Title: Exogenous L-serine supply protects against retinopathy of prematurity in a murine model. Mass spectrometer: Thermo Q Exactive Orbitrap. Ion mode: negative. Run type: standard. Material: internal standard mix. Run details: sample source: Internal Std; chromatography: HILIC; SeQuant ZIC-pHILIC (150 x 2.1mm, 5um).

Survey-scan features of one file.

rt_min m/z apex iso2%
10.87 119.0390 1.3e4 -
10.87 214.9679 1.1e4 -
10.87 154.9809 1.1e4 -
10.89 175.0614 2.1e4 -
10.89 187.0612 1.0e4 -
10.89 117.0000 7.7e3 -
10.89 270.8797 7.5e3 -
10.92 170.0513 1.3e4 -
10.92 172.9278 8.9e3 -
10.92 161.0458 8.0e3 -
10.92 323.0277 7.8e3 -
10.94 87.0076 1.5e4 -
10.98 181.0704 2.3e4 -
10.98 244.9047 1.3e4 -
10.98 172.0239 6.7e3 -
11.01 205.9710 1.9e4 -
11.01 187.8652 1.1e4 -
11.01 225.9572 1.0e4 -
11.01 161.0077 1.0e4 -
11.01 182.9956 6.2e3 -
11.03 154.9818 7.7e3 -
11.05 94.9628 3.7e4 -
11.05 172.9158 2.3e4 -
11.05 118.9922 1.3e4 -
11.05 154.9113 1.1e4 -
11.05 163.0235 1.0e4 -
11.05 76.9566 1.0e4 -
11.05 327.1898 7.0e3 -
11.05 74.9922 6.7e3 -
11.08 216.9207 1.1e4 -
11.10 189.0771 1.8e4 -
11.10 175.0614 1.7e4 -
11.10 122.9663 1.3e4 -
11.10 155.0349 7.5e3 -
11.10 200.0564 6.8e3 -
11.12 154.9806 1.2e4 -
11.12 173.0455 7.1e3 -
11.15 90.0086 2.5e4 -
11.15 222.9137 1.2e4 -
11.15 187.0614 1.1e4 -
11.15 396.8643 6.2e3 -
11.17 94.9623 3.6e4 -
11.17 188.9644 1.7e4 -
11.17 192.9020 8.8e3 -
11.19 168.0265 1.1e4 -
11.21 128.0340 2.0e4 -
11.21 102.0548 1.8e4 -
11.21 267.0713 1.7e4 -
11.21 348.0060 9.4e3 -
11.21 208.0160 6.4e3 -
11.24 214.0329 2.3e4 -
11.24 190.0142 2.2e4 -
11.24 326.0240 1.4e4 -
11.24 327.1076 1.1e4 -
11.24 280.0050 1.1e4 -
11.24 154.0626 9.4e3 -
11.24 349.0897 7.4e3 -
11.24 369.9878 6.4e3 -
11.26 147.0285 3.8e4 -
11.26 181.0129 3.1e4 -
11.26 229.0108 2.9e4 -
11.26 171.0051 2.5e4 -
11.26 137.0231 9.4e3 -
11.26 200.9584 9.2e3 -
11.26 404.0012 9.1e3 -
11.28 152.0915 1.2e4 -
11.28 175.0609 1.0e4 -
11.28 312.0887 8.6e3 -
11.31 94.9957 3.2e4 -
11.31 117.0180 1.8e4 -
11.31 103.0024 1.8e4 -
11.31 388.9824 7.1e3 -
11.31 277.1436 7.0e3 -
11.33 200.9850 3.4e4 -
11.33 136.0360 3.2e4 -
11.33 154.0108 2.1e4 -
11.33 174.9952 8.3e3 -
11.33 139.0437 8.0e3 -
11.33 297.0696 6.4e3 -
11.33 292.0593 6.2e3 -
11.35 199.0139 1.1e4 -
11.35 119.0287 7.0e3 -
11.35 353.2148 6.2e3 -
11.38 205.0704 1.7e4 -
11.38 285.7987 7.1e3 -
11.40 172.9163 1.8e4 -
11.40 118.9927 1.1e4 -
11.40 185.8670 1.1e4 -
11.40 137.0689 7.3e3 -
11.40 76.9568 7.1e3 -
11.42 166.9973 1.4e4 -
11.45 94.9623 3.6e4 -
11.45 115.0024 3.1e4 -
11.45 193.0341 9.8e3 -
11.45 103.9977 8.2e3 -
11.45 122.0551 7.8e3 -
11.47 149.0455 2.4e4 -
11.49 152.9850 1.4e4 -
11.49 151.0612 1.1e4 -
11.51 118.0497 1.3e4 -
